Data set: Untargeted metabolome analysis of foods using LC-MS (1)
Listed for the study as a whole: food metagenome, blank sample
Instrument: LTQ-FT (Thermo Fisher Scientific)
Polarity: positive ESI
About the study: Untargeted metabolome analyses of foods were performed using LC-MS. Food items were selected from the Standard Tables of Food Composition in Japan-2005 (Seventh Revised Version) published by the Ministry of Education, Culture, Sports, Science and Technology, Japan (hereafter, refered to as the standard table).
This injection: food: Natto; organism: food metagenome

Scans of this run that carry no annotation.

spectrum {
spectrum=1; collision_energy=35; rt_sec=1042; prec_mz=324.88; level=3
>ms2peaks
162.9585	100
307.0013	29
308.4857	27
302.0589	16
217.0289	12
}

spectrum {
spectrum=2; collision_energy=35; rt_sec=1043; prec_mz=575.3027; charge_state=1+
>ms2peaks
557.3287	100
443.2164	82
558.2815	53
349.1155	35
444.2839	26
331.1294	20
342.2134	9
425.1317	8
332.1089	7
217.0765	7
350.1749	7
559.3531	7
540.4481	6
234.0632	6
415.1234	5
313.2391	5
426.2568	4
227.2788	4
330.0689	4
539.3293	3
399.2230	3
462.3477	2
}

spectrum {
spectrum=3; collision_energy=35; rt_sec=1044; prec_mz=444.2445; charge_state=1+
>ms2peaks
426.2873	100
427.1834	64
203.0709	57
242.0529	37
214.2455	11
288.3523	8
435.1297	6
224.1556	5
197.1051	4
409.2974	3
225.1609	3
244.1550	3
218.1107	2
402.3925	2
246.1260	2
435.7755	2
272.3366	2
339.2460	2
245.2642	2
230.2451	2
195.9157	1
370.2805	1
}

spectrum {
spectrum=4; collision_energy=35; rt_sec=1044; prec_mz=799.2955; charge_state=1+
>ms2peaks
295.2285	100
781.4601	29
780.2420	13
546.3986	10
373.0002	9
324.3148	7
568.3052	7
325.2255	7
709.4655	6
768.3542	6
608.1654	5
618.2253	5
762.4937	5
451.2614	5
577.6268	5
486.9197	4
551.3741	4
377.2216	4
556.1270	4
669.5887	4
511.9372	4
387.4039	4
}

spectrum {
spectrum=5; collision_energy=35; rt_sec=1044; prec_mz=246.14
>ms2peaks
229.0238	100
147.0360	55
228.0198	46
200.1304	9
236.9537	8
210.9990	6
129.9645	4
212.1353	3
187.1443	1
}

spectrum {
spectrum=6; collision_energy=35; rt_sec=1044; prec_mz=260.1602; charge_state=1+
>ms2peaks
242.1470	100
243.0440	89
128.9241	2
170.9262	2
250.8343	2
146.9849	2
185.0033	1
}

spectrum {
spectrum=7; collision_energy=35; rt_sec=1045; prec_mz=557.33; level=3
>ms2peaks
331.1160	100
540.3711	19
539.2150	11
444.2929	10
443.1452	7
285.2015	5
244.1389	5
522.2848	4
314.1869	3
227.0555	3
226.3582	3
425.1017	3
324.1968	3
313.1190	2
454.2073	2
472.1703	2
240.7942	2
258.1624	1
427.2975	1
224.2636	1
}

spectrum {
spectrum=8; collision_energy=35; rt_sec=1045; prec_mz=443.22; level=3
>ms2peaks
217.0900	100
425.2251	32
227.0970	28
330.2079	22
342.0752	21
199.0794	16
415.3344	8
266.6545	3
397.0882	3
144.1822	3
399.3528	3
283.1894	3
170.9543	3
302.3693	2
323.9864	1
398.6158	1
259.2388	1
340.1851	1
130.0544	1
239.0924	1
172.9673	1
342.7787	1
}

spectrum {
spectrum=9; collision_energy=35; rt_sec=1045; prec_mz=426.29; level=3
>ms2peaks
224.0967	100
196.0443	47
384.3665	11
409.3535	10
203.0825	7
408.2184	4
321.1789	2
350.4352	1
271.9537	1
}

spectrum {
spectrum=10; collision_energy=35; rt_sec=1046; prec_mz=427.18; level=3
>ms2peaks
203.0316	100
409.2948	17
224.0475	14
384.2515	9
322.3206	5
157.0479	5
196.1384	3
311.1723	2
253.2875	2
365.2690	1
139.0942	1
391.6322	1
}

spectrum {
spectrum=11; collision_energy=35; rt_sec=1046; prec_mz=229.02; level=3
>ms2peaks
212.0409	100
187.0580	48
201.1384	16
71.9879	10
182.9515	6
210.9557	6
82.9919	4
169.0815	2
183.7467	2
140.9834	2
130.1565	2
}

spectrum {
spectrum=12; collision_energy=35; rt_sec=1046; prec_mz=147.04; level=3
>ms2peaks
129.9352	100
100.9553	2
}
